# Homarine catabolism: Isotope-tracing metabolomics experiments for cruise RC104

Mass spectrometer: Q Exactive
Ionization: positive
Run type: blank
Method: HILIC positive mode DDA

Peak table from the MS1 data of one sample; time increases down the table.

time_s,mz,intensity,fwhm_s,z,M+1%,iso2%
316,108.0684,7.6e3,196,-,-,-
319,83.0558,1.1e4,19,-,-,-
319,400.2436,9.1e3,40,-,-,-
319,247.8842,6.4e3,104,-,-,-
319,221.1363,6.0e3,104,-,-,-
319,238.1799,5.6e3,120,-,-,-
321,216.0201,7.3e3,56,-,-,-
321,151.1229,6.4e3,166,-,-,-
321,222.1487,5.6e3,74,-,-,-
322,312.2290,6.4e3,73,-,-,-
324,94.5471,1.0e4,9,-,-,-
324,242.1577,7.0e3,295,-,-,-
324,126.0662,6.7e3,165,-,-,-
325,123.9408,2.5e4,76,-,-,-
325,116.1071,2.4e4,28,-,-,-
327,227.1620,6.2e3,25,-,-,-
328,124.0417,1.9e4,12,-,-,-
328,278.2111,9.4e3,296,-,-,-
328,213.0938,7.5e3,9,-,-,-
328,111.0667,6.6e3,102,-,-,-
330,191.9605,1.2e4,70,-,-,-
330,293.8955,1.1e4,40,-,-,-
330,233.1897,5.6e3,55,-,-,-
331,147.9309,2.6e4,71,-,-,-
331,149.9306,2.1e4,71,-,-,-
331,215.0890,9.6e3,31,-,-,-
333,146.0810,7.1e3,31,-,-,-
333,183.1603,5.9e3,37,-,-,-
333,420.0055,5.3e3,51,-,-,-
334,404.0317,1.3e4,67,-,-,-
334,358.2331,7.3e3,131,-,-,-
334,213.0939,7.0e3,13,-,-,-
334,152.1069,6.6e3,47,-,-,-
336,124.0951,9.8e3,234,-,-,-
336,129.1386,9.7e3,85,-,-,-
336,108.0577,6.6e3,113,-,-,-
339,117.0660,1.2e4,60,-,-,-
340,232.9629,7.0e3,56,-,-,-
341,427.3889,5.8e3,148,-,-,-
341,266.2223,5.4e3,13,-,-,-
343,171.1378,6.9e3,159,-,-,-
343,226.1071,5.3e3,13,-,-,-
344,335.0281,6.2e3,65,-,-,-
346,83.0660,1.0e4,25,-,-,-
346,232.9366,5.3e3,46,-,-,-
349,213.0933,6.8e3,37,-,-,-
349,194.1538,5.6e3,40,-,-,-
350,68.0501,6.7e3,214,-,-,-
352,199.1691,7.0e3,257,-,-,-
352,385.3611,6.0e3,67,-,-,-
352,136.9708,5.7e3,61,-,-,-
352,124.0757,5.5e3,44,-,-,-
352,438.3783,5.3e3,63,-,-,-
353,168.1494,6.2e3,122,-,-,-
353,184.1807,5.5e3,30,-,-,-
356,257.2220,6.3e3,196,-,-,-
358,176.1279,1.0e4,14,-,-,-
358,139.0726,5.5e3,22,-,-,-
359,125.0903,5.5e3,76,-,-,-
361,101.0826,1.2e4,59,-,-,-
361,215.0887,9.3e3,30,-,-,-
361,302.3049,6.0e3,93,-,-,-
361,83.0469,5.8e3,288,-,-,-
362,142.0620,6.4e3,12,-,-,-
362,85.0675,5.4e3,56,-,-,-
364,134.1175,8.5e3,45,-,-,-
364,198.1124,5.9e3,151,-,-,-
364,212.1643,5.2e3,21,-,-,-
365,172.1694,9.8e3,34,-,-,-
367,144.0750,2.7e4,27,-,-,-
367,83.0555,1.3e4,24,-,-,-
367,127.0502,6.8e3,31,-,-,-
367,204.1284,5.9e3,13,-,-,-
368,141.0736,1.3e4,24,-,-,-
368,248.2006,6.3e3,82,-,-,-
370,143.0653,1.4e4,28,-,-,-
370,184.0940,7.1e3,25,-,-,-
370,142.0800,5.9e3,15,-,-,-
370,232.1806,5.5e3,21,-,-,-
371,169.1334,5.3e3,28,-,-,-
373,93.0344,5.7e3,19,-,-,-
374,225.9366,9.1e3,36,-,-,-
374,200.2008,6.5e3,28,-,-,-
374,149.1159,5.3e3,59,-,-,-
376,140.9591,2.1e4,32,-,-,-
377,132.0556,7.5e3,291,-,-,-
377,181.9856,5.9e3,25,-,-,-
377,266.2224,5.9e3,9,-,-,-
377,396.3579,5.4e3,31,-,-,-
377,352.0466,5.2e3,13,-,-,-
379,120.0809,2.6e4,40,-,-,-
379,236.0729,8.6e3,109,-,-,-
379,306.1807,7.6e3,105,-,-,-
379,67.0297,6.3e3,52,-,-,-
379,173.1299,6.0e3,10,-,-,-
379,79.9902,5.4e3,32,-,-,-
380,195.0877,1.2e4,199,-,-,-
380,229.1989,8.6e3,410,-,-,-
380,347.3052,7.2e3,81,-,-,-
380,124.0757,5.3e3,55,-,-,-
381,189.0732,9.3e3,30,-,-,-
381,398.3735,9.0e3,16,-,-,-
381,127.1247,7.5e3,37,-,-,-
381,138.0912,5.4e3,59,-,-,-
383,121.0721,1.9e4,13,-,-,-
383,102.0665,1.7e4,25,-,-,-
383,165.0620,1.7e4,27,-,-,-
383,274.1216,5.5e3,12,-,-,-
385,475.2966,1.2e4,18,-,-,-
385,438.3783,8.2e3,16,-,-,-
385,239.1484,7.5e3,28,-,-,-
385,213.0941,7.4e3,31,-,-,-
385,141.9545,6.5e3,40,-,-,-
385,246.2424,6.5e3,83,-,-,-
385,394.3521,6.0e3,28,-,-,-
386,316.1879,1.4e4,46,-,-,-
386,173.1300,8.3e3,22,-,-,-
386,399.3576,6.3e3,184,-,-,-
387,240.2319,8.6e3,155,-,-,-
387,179.1177,5.8e3,52,-,-,-
387,158.1174,5.4e3,68,-,-,-
389,242.2223,2.5e4,103,-,-,-
389,315.3002,1.7e4,87,-,-,-
389,157.1698,1.6e4,115,-,-,-
389,396.3943,1.3e4,9,-,-,-
389,225.0292,1.0e4,16,-,-,-
389,181.1697,9.7e3,104,-,-,-
389,354.3361,9.7e3,35,-,-,-
389,316.2842,8.6e3,63,-,-,-
389,203.1065,7.3e3,32,-,-,-
389,247.8843,5.3e3,28,-,-,-
390,83.0560,1.5e4,44,-,-,-
390,344.2984,6.9e3,149,-,-,-
390,103.0393,5.5e3,12,-,-,-
392,210.1334,1.6e4,22,-,-,-
392,277.0945,5.9e3,10,-,-,-
392,188.0266,5.4e3,13,-,-,-
393,165.0756,1.3e4,38,-,-,-
393,199.1075,1.1e4,27,-,-,-
393,83.0748,6.4e3,411,-,-,-
393,212.1643,5.2e3,22,-,-,-
395,175.1397,6.5e3,44,-,-,-
395,300.1914,5.6e3,15,-,-,-
398,229.1908,7.4e3,52,-,-,-
398,103.0505,6.1e3,27,-,-,-
398,250.9875,5.7e3,34,-,-,-
398,214.1799,5.5e3,64,-,-,-
398,217.1068,5.2e3,31,-,-,-
399,225.0292,9.1e3,34,-,-,-
399,231.2509,6.2e3,237,-,-,-
399,80.9484,6.1e3,103,-,-,-
399,438.3782,5.6e3,18,-,-,-
401,95.0495,1.0e4,90,-,-,-
401,112.0759,5.7e3,113,-,-,-
402,257.2220,5.3e3,27,-,-,-
404,256.0586,1.2e4,102,-,-,-
404,216.0958,8.2e3,167,-,-,-
404,371.3627,6.3e3,67,-,-,-
404,162.1112,5.6e3,29,-,-,-
407,83.0657,2.0e4,55,-,-,-
407,121.0887,6.7e3,16,-,-,-
408,158.1174,5.3e3,25,-,-,-
410,213.0935,8.1e3,21,-,-,-
410,166.9748,7.4e3,104,-,-,-
410,162.1121,6.5e3,9,-,-,-
411,83.0860,8.0e3,28,-,-,-
413,215.0887,9.8e3,16,-,-,-
413,195.1226,9.7e3,7,-,-,-
414,83.0561,1.4e4,13,-,-,-
415,188.1279,7.3e3,47,-,-,-
415,60.0580,5.4e3,33,-,-,-
417,150.0266,6.3e3,32,-,-,-
419,94.5461,2.1e4,15,-,-,-
419,162.1121,8.9e3,6,-,-,-
419,148.0343,8.0e3,102,-,-,-
419,330.2634,7.9e3,130,-,-,-
419,121.0886,6.3e3,7,-,-,-
420,260.1505,1.4e4,167,-,-,-
420,95.0494,1.1e4,9,-,-,-
420,68.0501,5.8e3,65,-,-,-
420,268.1539,5.6e3,25,-,-,-
420,93.0343,5.2e3,43,-,-,-
422,78.9562,1.9e4,151,-,-,-
422,143.0814,5.2e3,45,-,-,-
423,195.1227,1.2e4,15,-,-,-
425,137.0457,2.5e4,22,-,-,-
426,160.9013,6.4e3,74,-,-,-
426,217.1068,5.8e3,10,-,-,-
428,213.0939,8.9e3,31,-,-,-
428,160.0603,8.4e3,35,-,-,-
428,296.0511,5.7e3,78,-,-,-
429,184.9198,6.8e3,51,-,-,-
429,219.0465,6.8e3,16,-,-,-
429,148.0967,5.6e3,16,-,-,-
430,140.1432,5.3e3,41,-,-,-
432,176.1280,1.3e4,25,-,-,-
432,123.0489,7.8e3,23,-,-,-
432,111.0667,7.7e3,110,-,-,-
432,181.1697,6.4e3,71,-,-,-
433,122.0713,5.3e3,32,-,-,-
